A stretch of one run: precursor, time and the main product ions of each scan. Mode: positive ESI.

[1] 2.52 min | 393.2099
149.0168 [0.10] 183.0650 [0.08] 191.0311 [0.10] 197.9246 [0.08] 212.1158 [0.13] 213.1430 [0.10] 222.9901 [0.09] 229.1509 [0.10] 237.1116 [0.12] 311.1670 [0.10] 332.2405 [0.16] 347.9106 [0.09] 350.8679 [0.09] 393.2111 [1.00]

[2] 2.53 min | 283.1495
131.1210 [0.15] 132.0525 [0.16] 135.1185 [0.15] 140.1284 [0.17] 196.0839 [0.15] 229.0244 [0.15] 243.8359 [0.18] 247.0784 [0.18] 261.0692 [0.15] 265.1429 [0.42] 266.1419 [0.20] 281.1007 [0.16] 281.1350 [0.30] 283.1502 [1.00]

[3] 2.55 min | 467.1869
103.0482 [0.07] 188.0695 [0.07] 267.1560 [0.08] 278.0509 [0.08] 313.2066 [0.10] 318.1284 [0.07] 337.1968 [0.13] 339.1986 [0.07] 381.9295 [0.07] 396.0191 [0.09] 447.2331 [0.07] 461.2375 [0.10] 464.2427 [0.07] 467.1896 [1.00]

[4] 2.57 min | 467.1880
156.8897 [0.13] 183.0759 [0.12] 217.0306 [0.11] 225.0812 [0.13] 234.0359 [0.11] 281.0987 [0.11] 281.1654 [0.12] 283.1511 [0.10] 322.1518 [0.11] 351.1364 [0.15] 367.1067 [0.12] 406.2100 [0.11] 465.0017 [0.15] 467.1860 [1.00]

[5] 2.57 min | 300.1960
115.0367 [0.15] 155.1051 [0.17] 185.0387 [0.11] 192.0751 [0.12] 193.1372 [0.30] 203.1040 [0.13] 205.1170 [0.14] 211.0795 [0.11] 241.1461 [0.12] 245.1647 [0.11] 257.0399 [0.15] 258.2442 [0.11] 261.1561 [0.15] 300.1969 [1.00]

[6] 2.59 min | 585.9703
193.0611 [0.26] 228.1340 [0.26] 242.0123 [0.24] 253.0927 [0.23] 286.1024 [0.25] 302.7508 [0.22] 303.0833 [0.22] 329.0717 [0.26] 454.1787 [0.23] 480.4961 [0.27] 515.2773 [0.25] 579.3055 [0.22] 582.2838 [0.28] 585.9688 [1.00]

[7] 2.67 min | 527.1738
101.9763 [0.34] 147.1160 [0.34] 163.0614 [0.31] 191.1028 [0.34] 253.1211 [0.33] 271.0997 [0.50] 317.1459 [0.41] 318.1497 [0.32] 387.1391 [0.32] 444.0445 [0.32] 471.9107 [0.38] 525.2906 [0.34] 525.5409 [0.48] 527.1711 [1.00]

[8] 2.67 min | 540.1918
110.0691 [0.82] 176.0468 [0.65] 191.1001 [0.83] 223.0973 [0.77] 284.1744 [0.63] 288.0208 [0.86] 300.1249 [0.68] 311.1076 [0.62] 361.1714 [0.60] 493.1679 [0.65] 501.4890 [0.74] 510.0145 [0.72] 510.5090 [0.62] 540.1971 [1.00]

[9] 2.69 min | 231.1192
117.9580 [0.62] 128.9811 [0.62] 137.9065 [0.86] 144.9541 [0.61] 157.0851 [0.73] 169.1062 [0.80] 178.1258 [0.91] 190.9588 [0.67] 193.1249 [0.58] 194.9682 [0.94] 204.0810 [0.67] 213.1026 [0.53] 215.1060 [1.00] 229.1525 [0.78]

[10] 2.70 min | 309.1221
145.0140 [0.69] 159.0811 [0.80] 172.0824 [0.94] 186.9441 [0.76] 201.1605 [0.71] 202.1043 [0.90] 237.0169 [0.71] 242.1177 [0.73] 251.1210 [0.75] 275.0362 [0.76] 275.1649 [0.76] 294.1459 [0.82] 307.1156 [1.00] 307.1500 [0.78]

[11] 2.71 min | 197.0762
80.0904 [0.05] 123.0458 [0.11] 133.1710 [0.10] 138.9509 [0.15] 159.9407 [0.16] 170.0548 [0.15] 171.0416 [0.20] 193.0114 [0.20] 195.0667 [0.17] 197.0768 [1.00]

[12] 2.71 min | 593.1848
144.0594 [0.36] 176.0232 [0.36] 184.0576 [0.34] 195.0906 [0.33] 273.1451 [0.32] 288.1325 [0.29] 341.1994 [0.29] 362.2201 [0.37] 373.8485 [0.54] 385.1134 [0.31] 391.1122 [0.34] 541.7094 [0.29] 580.3746 [0.29] 593.1810 [1.00]

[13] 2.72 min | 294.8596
100.0144 [0.22] 118.0878 [0.23] 127.9998 [0.20] 142.1205 [0.47] 160.1313 [0.35] 161.9630 [0.21] 163.0565 [0.21] 200.0725 [0.20] 201.9290 [0.21] 210.8167 [0.27] 290.0714 [0.21] 293.1446 [0.22] 293.1776 [0.30] 293.2447 [1.00]

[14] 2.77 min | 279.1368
96.9845 [0.84] 117.0643 [0.75] 125.1072 [1.00] 134.0174 [0.99] 140.0084 [0.66] 141.0228 [0.72] 149.0242 [0.66] 209.1410 [0.93] 211.0679 [0.66] 225.0945 [0.76] 227.1371 [0.67] 239.0831 [0.88] 255.0593 [0.66] 277.1057 [0.66]

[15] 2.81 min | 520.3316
133.0845 [0.46] 177.1091 [0.33] 191.1138 [0.20] 221.1310 [0.33] 222.1413 [0.20] 309.1836 [0.23] 321.1348 [0.21] 441.2770 [0.21] 442.4860 [0.21] 476.1612 [0.21] 498.9812 [0.22] 503.3039 [1.00] 504.3141 [0.56] 520.3392 [0.86]

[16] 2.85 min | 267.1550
111.1134 [0.06] 119.0846 [0.05] 122.0674 [0.06] 163.1036 [0.07] 200.8612 [0.05] 203.1409 [0.05] 204.0809 [0.08] 226.0586 [0.07] 237.0229 [0.05] 249.1380 [0.05] 251.2249 [0.07] 265.1028 [0.08] 265.1354 [0.12] 267.1552 [1.00]

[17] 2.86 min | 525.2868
115.0815 [0.28] 151.0377 [0.28] 181.0379 [0.29] 267.1494 [0.34] 268.0902 [0.32] 279.1303 [0.29] 283.1425 [0.32] 346.8982 [0.27] 373.1366 [0.30] 437.2395 [0.30] 463.1755 [0.32] 522.3300 [0.36] 523.2765 [0.29] 525.2812 [1.00]

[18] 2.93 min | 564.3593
177.1111 [0.16] 191.0836 [0.19] 279.1005 [0.15] 297.0370 [0.15] 332.0893 [0.19] 441.2812 [0.19] 463.1414 [0.18] 503.3047 [0.15] 511.6113 [0.16] 544.7656 [0.18] 546.6996 [0.16] 547.3310 [1.00] 548.3403 [0.16] 564.3568 [0.59]

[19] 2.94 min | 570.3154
120.0814 [0.54] 159.0810 [0.62] 219.0996 [0.53] 251.0957 [0.46] 251.1304 [0.66] 252.0837 [0.51] 323.1493 [0.61] 350.1194 [0.45] 361.1580 [1.00] 387.1509 [0.43] 490.1497 [0.46] 508.5281 [0.46] 568.3747 [0.57] 570.3172 [0.82]

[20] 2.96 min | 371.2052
116.0658 [0.29] 195.0599 [0.24] 206.9911 [0.21] 279.0640 [0.25] 282.0707 [0.28] 287.0659 [0.34] 329.0537 [0.22] 333.1455 [0.21] 338.1733 [0.36] 351.2074 [0.27] 355.1644 [0.24] 360.0906 [0.32] 369.2226 [1.00] 369.3026 [0.24]

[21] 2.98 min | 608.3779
133.0840 [0.09] 135.1233 [0.08] 205.0489 [0.08] 237.0047 [0.08] 267.1595 [0.08] 268.1525 [0.08] 330.9699 [0.08] 355.0821 [0.08] 563.1257 [0.10] 591.3589 [0.11] 605.1951 [0.08] 605.2734 [0.08] 606.3118 [0.08] 608.3860 [1.00]

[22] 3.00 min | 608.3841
107.0419 [0.15] 129.1077 [0.14] 182.0006 [0.13] 221.1445 [0.16] 224.2641 [0.13] 242.7560 [0.14] 250.1160 [0.15] 267.1561 [0.31] 474.0532 [0.16] 483.0691 [0.15] 521.2621 [0.17] 591.3586 [1.00] 592.3593 [0.35] 608.3888 [0.71]

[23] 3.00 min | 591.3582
88.0720 [0.42] 133.0789 [0.64] 177.1083 [0.67] 181.0407 [0.31] 193.0639 [0.38] 221.1363 [0.50] 222.1532 [0.34] 265.1612 [0.39] 300.1871 [0.32] 310.1885 [0.31] 369.0427 [0.34] 372.0536 [0.36] 464.0714 [0.34] 591.3593 [1.00]

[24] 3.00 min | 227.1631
107.0851 [0.54] 121.0976 [0.48] 125.0940 [0.46] 127.1091 [0.84] 133.0952 [0.48] 135.0724 [0.47] 151.1087 [1.00] 157.1492 [0.50] 165.1290 [0.56] 172.0928 [0.63] 186.9550 [0.49] 195.8139 [0.55] 209.1545 [0.82] 210.1601 [0.63]

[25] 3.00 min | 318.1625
115.0411 [0.21] 181.0487 [0.17] 188.9412 [0.16] 195.0794 [0.15] 205.1172 [0.19] 210.1007 [0.22] 225.2188 [0.20] 235.9061 [0.15] 269.0656 [0.17] 273.1056 [0.15] 284.0830 [0.22] 289.0960 [0.19] 316.2212 [0.19] 318.1643 [1.00]

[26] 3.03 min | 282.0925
81.0604 [0.61] 95.0773 [0.90] 109.0963 [0.61] 144.9350 [0.93] 163.9726 [0.63] 173.1361 [0.73] 177.1710 [0.85] 195.1573 [0.93] 221.2288 [0.73] 237.0753 [0.85] 241.1063 [0.85] 247.1508 [0.63] 248.2408 [0.63] 263.0606 [1.00]

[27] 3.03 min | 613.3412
113.9105 [0.30] 129.1010 [0.34] 130.0615 [0.27] 181.0461 [0.31] 191.0727 [0.27] 199.0520 [0.27] 270.1637 [0.29] 343.0878 [0.27] 441.2481 [0.27] 477.7000 [0.31] 510.9277 [0.30] 563.5603 [0.37] 579.4785 [0.45] 613.3416 [1.00]

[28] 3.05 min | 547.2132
155.1127 [0.41] 246.1414 [0.51] 268.1721 [0.41] 285.1332 [0.88] 426.3070 [0.45] 514.2845 [0.43] 517.9737 [0.42] 523.1725 [0.44] 531.2557 [0.46] 532.6969 [0.52] 544.0650 [0.56] 544.7104 [0.42] 545.2679 [0.61] 547.2116 [1.00]

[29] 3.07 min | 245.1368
98.9722 [0.20] 125.0924 [0.54] 141.9129 [0.16] 153.0894 [0.25] 165.0880 [0.18] 170.9955 [0.16] 171.0981 [0.42] 171.1230 [0.17] 192.1304 [0.20] 207.1057 [0.18] 227.1338 [0.32] 228.1311 [0.17] 228.1731 [0.25] 245.1373 [1.00]

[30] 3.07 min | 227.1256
109.0976 [0.42] 117.0843 [0.37] 127.1097 [0.67] 145.9285 [0.39] 150.0952 [0.40] 151.1069 [0.61] 170.0080 [0.42] 188.9713 [0.38] 189.1354 [0.38] 191.1359 [0.44] 207.1372 [0.39] 209.1563 [0.88] 210.1584 [0.39] 227.1236 [1.00]

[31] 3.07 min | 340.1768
121.0363 [0.11] 123.0810 [0.11] 190.9956 [0.13] 191.0368 [0.11] 232.1281 [0.12] 251.0958 [0.12] 279.0009 [0.11] 280.1855 [0.11] 307.0772 [0.11] 307.6703 [0.12] 329.1852 [0.20] 329.6837 [0.22] 338.1696 [0.15] 340.1744 [1.00]

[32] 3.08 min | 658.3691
137.0572 [0.32] 156.0683 [0.22] 183.0814 [0.25] 252.1375 [0.24] 269.1555 [0.19] 285.1314 [0.21] 305.1483 [0.23] 338.2172 [0.20] 539.2524 [0.23] 593.7302 [0.22] 604.0302 [0.20] 613.8369 [0.21] 656.5835 [0.26] 658.3620 [1.00]

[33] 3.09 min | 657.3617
93.9049 [0.09] 165.0318 [0.10] 267.1561 [0.09] 316.0483 [0.09] 354.9507 [0.14] 362.2010 [0.12] 387.1119 [0.10] 435.1077 [0.10] 438.1307 [0.09] 459.8754 [0.09] 603.7857 [0.13] 654.4334 [0.14] 655.2330 [0.09] 657.3657 [1.00]

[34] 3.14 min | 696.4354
130.9845 [0.29] 133.0401 [0.30] 201.0081 [0.30] 221.1339 [0.27] 226.9243 [0.26] 244.1750 [0.27] 258.0461 [0.27] 308.8758 [0.32] 330.6946 [0.31] 604.2258 [0.27] 658.6145 [0.40] 679.3519 [0.27] 679.4057 [0.44] 696.4384 [1.00]

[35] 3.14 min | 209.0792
123.0413 [0.26] 127.0357 [0.31] 145.0259 [0.57] 145.0619 [0.35] 155.0779 [0.29] 155.0953 [0.28] 158.0361 [0.29] 161.0601 [0.25] 175.0212 [0.24] 175.0871 [0.26] 178.0488 [0.24] 191.0616 [0.27] 207.0627 [0.27] 209.0795 [1.00]

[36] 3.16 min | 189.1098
97.0923 [0.09] 107.0913 [0.09] 122.1269 [0.09] 125.0729 [0.09] 125.0947 [0.11] 127.0872 [0.09] 133.0975 [0.07] 135.0724 [0.08] 153.0893 [0.10] 170.0105 [0.10] 171.0631 [0.08] 171.0986 [1.00] 172.1006 [0.10] 173.1065 [0.09]

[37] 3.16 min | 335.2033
123.1141 [0.15] 141.9697 [0.12] 148.0493 [0.17] 175.0607 [0.16] 192.0752 [0.13] 212.9834 [0.14] 230.0406 [0.12] 232.1644 [0.14] 239.1140 [0.17] 243.0599 [0.12] 261.0501 [0.12] 261.8353 [0.15] 317.1991 [0.12] 335.2043 [1.00]

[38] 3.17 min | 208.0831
99.1266 [0.48] 105.0621 [0.52] 108.9881 [0.42] 110.1192 [0.35] 121.0603 [0.40] 128.9810 [0.40] 131.0665 [0.39] 137.0912 [0.42] 150.0951 [0.42] 153.0844 [0.39] 171.1022 [1.00] 172.1032 [0.32] 189.0506 [0.34] 206.1187 [0.50]

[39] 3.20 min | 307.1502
103.0362 [0.09] 109.0464 [0.07] 128.0674 [0.08] 163.1454 [0.09] 200.8925 [0.09] 217.7557 [0.10] 246.1101 [0.09] 256.1254 [0.08] 259.0927 [0.09] 259.1567 [0.09] 260.0834 [0.08] 289.1387 [0.09] 305.1382 [0.14] 307.1492 [1.00]

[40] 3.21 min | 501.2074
107.0481 [0.23] 126.9214 [0.21] 137.0572 [0.24] 219.9608 [0.23] 237.1764 [0.21] 242.1456 [0.26] 253.0802 [0.22] 286.1127 [0.21] 329.1008 [0.28] 417.2339 [0.24] 469.1397 [0.28] 484.8116 [0.22] 498.1970 [0.33] 501.2059 [1.00]

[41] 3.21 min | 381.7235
133.0792 [0.36] 158.9933 [0.32] 161.0627 [0.32] 183.1031 [0.29] 210.1123 [0.37] 232.1252 [0.32] 233.1211 [0.30] 241.0290 [0.33] 307.0146 [0.30] 337.1642 [0.28] 362.7316 [0.29] 371.2328 [0.30] 373.2127 [1.00] 381.7266 [0.34]

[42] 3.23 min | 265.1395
119.0022 [0.11] 127.0739 [0.10] 145.0692 [0.12] 155.0408 [0.10] 157.0395 [0.11] 167.1014 [0.10] 199.1306 [0.10] 201.0081 [0.14] 205.0871 [0.12] 217.0877 [0.11] 227.0563 [0.10] 240.1184 [0.14] 263.1286 [0.18] 265.1388 [1.00]

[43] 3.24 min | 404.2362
95.0464 [0.09] 129.0919 [0.09] 137.1015 [0.09] 175.9440 [0.10] 177.1127 [0.14] 218.0905 [0.10] 232.0433 [0.10] 233.0721 [0.11] 368.6835 [0.10] 384.7385 [0.18] 385.2288 [0.10] 392.7629 [0.09] 395.2256 [1.00] 395.7273 [0.10]

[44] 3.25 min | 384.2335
89.0544 [0.20] 124.0766 [0.22] 133.0819 [0.58] 143.1032 [0.21] 146.0945 [0.20] 165.0191 [0.21] 177.1097 [0.99] 199.1258 [0.55] 221.1338 [0.56] 243.1438 [0.34] 308.0790 [0.25] 309.1943 [0.25] 340.2228 [0.22] 384.2312 [1.00]

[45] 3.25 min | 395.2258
151.0745 [0.34] 166.0877 [0.96] 177.1143 [0.36] 196.0953 [0.32] 210.1136 [0.34] 219.2500 [0.35] 232.1256 [0.37] 243.1500 [0.38] 275.9843 [0.34] 276.1544 [0.60] 340.2113 [0.32] 384.2304 [0.50] 393.1934 [0.56] 395.2255 [1.00]

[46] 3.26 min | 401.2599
166.0868 [0.24] 174.0670 [0.24] 280.9756 [0.21] 287.1706 [0.25] 299.0918 [0.22] 341.1148 [0.25] 354.1078 [0.27] 359.0607 [0.24] 370.7345 [0.21] 381.2495 [0.21] 392.7560 [0.47] 393.7535 [0.22] 395.2253 [1.00] 395.7255 [0.28]

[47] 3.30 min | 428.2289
156.1057 [0.08] 200.9885 [0.08] 210.1181 [0.15] 232.1282 [0.08] 233.1056 [0.08] 246.0813 [0.08] 254.1641 [0.10] 298.1667 [0.09] 417.2336 [0.24] 417.7370 [0.23] 425.7241 [0.13] 425.7531 [0.38] 426.2589 [0.25] 428.2284 [1.00]

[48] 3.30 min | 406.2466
89.0591 [0.48] 177.1112 [0.87] 199.1228 [0.50] 219.1263 [0.48] 221.1325 [1.00] 228.9224 [0.52] 245.1433 [0.46] 265.1636 [0.91] 287.1721 [0.54] 301.1155 [0.65] 362.2164 [0.47] 375.2236 [0.47] 398.2444 [0.48] 406.2421 [0.93]

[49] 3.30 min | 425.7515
133.0826 [0.52] 181.1051 [0.30] 188.0943 [0.31] 218.1053 [0.31] 221.1065 [0.28] 232.1297 [0.58] 240.1000 [0.28] 310.0628 [0.32] 414.7630 [0.28] 417.2361 [0.85] 417.7432 [1.00] 418.2346 [0.44] 418.2478 [0.28] 425.7500 [0.48]

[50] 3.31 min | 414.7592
133.0800 [0.70] 166.0894 [0.51] 177.1066 [0.63] 188.1040 [0.48] 210.1182 [0.45] 232.1366 [0.53] 254.1408 [0.69] 276.1533 [0.47] 309.1804 [0.45] 373.2064 [0.50] 393.0628 [0.46] 406.2436 [0.85] 407.2742 [0.49] 414.7567 [1.00]

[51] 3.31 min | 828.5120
205.0803 [0.68] 213.1057 [0.54] 265.1563 [0.63] 304.1412 [0.54] 468.0887 [0.61] 487.1983 [0.74] 525.3004 [0.56] 669.7853 [0.65] 768.7516 [0.80] 783.7270 [0.61] 787.6595 [0.63] 825.2654 [0.52] 825.9727 [0.58] 828.5042 [1.00]

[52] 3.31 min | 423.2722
213.7831 [0.37] 262.1480 [0.29] 361.3306 [0.37] 363.2890 [0.34] 367.1606 [0.30] 382.1088 [0.34] 394.1328 [0.29] 395.2160 [0.36] 406.2516 [0.49] 406.7522 [0.31] 407.2501 [0.31] 417.2361 [1.00] 418.2631 [0.31] 421.1980 [0.61]

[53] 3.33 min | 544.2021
125.0540 [0.43] 155.9864 [0.29] 161.0960 [0.27] 163.0107 [0.28] 181.0479 [1.00] 184.1008 [0.28] 199.0577 [0.36] 220.1468 [0.27] 343.0985 [0.50] 424.4845 [0.34] 480.4755 [0.36] 481.0157 [0.31] 489.4630 [0.29] 498.4814 [0.45]

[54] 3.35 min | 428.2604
133.0813 [0.61] 155.1027 [0.17] 177.1050 [0.29] 178.1162 [0.16] 221.1423 [0.29] 233.0795 [0.16] 243.1494 [0.20] 265.1641 [0.29] 272.1133 [0.16] 279.1206 [0.15] 384.2589 [0.15] 392.7549 [0.16] 393.1336 [0.16] 428.2616 [1.00]

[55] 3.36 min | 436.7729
177.1114 [0.73] 181.0486 [0.59] 204.1010 [0.41] 233.0803 [0.46] 243.1514 [0.39] 250.1129 [0.65] 267.1138 [1.00] 342.1962 [0.38] 362.2313 [0.39] 420.8513 [0.40] 428.7534 [0.96] 429.2629 [0.44] 435.2132 [0.65] 436.7749 [0.74]

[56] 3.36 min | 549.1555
151.0353 [0.28] 171.1751 [0.37] 185.1039 [0.28] 187.1483 [0.34] 305.0336 [0.32] 340.1818 [0.38] 372.7142 [0.29] 453.1446 [0.35] 475.2455 [0.31] 490.1499 [0.35] 534.2823 [0.38] 546.1694 [0.30] 547.1559 [0.30] 549.1594 [1.00]

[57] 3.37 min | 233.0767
91.0553 [0.13] 124.8915 [0.11] 129.9593 [0.18] 161.0197 [0.07] 166.2176 [0.20] 171.0605 [0.27] 183.9684 [0.17] 192.0725 [0.17] 192.1276 [0.22] 192.7681 [0.04] 211.1201 [0.06] 218.1640 [0.23] 231.0801 [0.17] 233.0768 [1.00]

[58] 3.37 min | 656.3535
181.0496 [0.49] 199.0694 [0.35] 267.1041 [0.31] 343.1061 [0.44] 379.2004 [0.34] 424.2465 [0.37] 491.2475 [0.33] 553.8139 [0.35] 618.5743 [0.37] 619.1337 [0.48] 650.6614 [0.33] 653.3659 [0.33] 654.3424 [0.32] 656.3564 [1.00]

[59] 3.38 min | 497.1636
123.0447 [0.37] 151.0364 [1.00] 152.0422 [0.37] 154.0579 [0.44] 169.0467 [0.63] 194.1133 [0.40] 227.0563 [0.38] 251.0927 [0.36] 297.1365 [0.37] 307.1400 [0.36] 345.1105 [0.36] 439.2353 [0.53] 447.2795 [0.38] 479.5850 [0.42]

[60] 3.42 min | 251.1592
149.0948 [0.16] 153.1228 [0.21] 158.9029 [0.19] 169.1218 [0.19] 188.0205 [0.15] 195.0934 [0.15] 197.0998 [0.18] 201.1323 [0.21] 206.0646 [0.18] 207.0685 [0.18] 221.0334 [0.18] 233.0751 [0.26] 249.1349 [0.21] 251.1582 [1.00]

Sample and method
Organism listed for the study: Homo sapiens
Mass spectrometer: maXis
Preparation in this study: Moist swabs (50% ethanol), extracted in ethanol-water (1:1); reverse-phase C18 LC, ESI positive, Bruker maXis Impact MS/MS.
Study: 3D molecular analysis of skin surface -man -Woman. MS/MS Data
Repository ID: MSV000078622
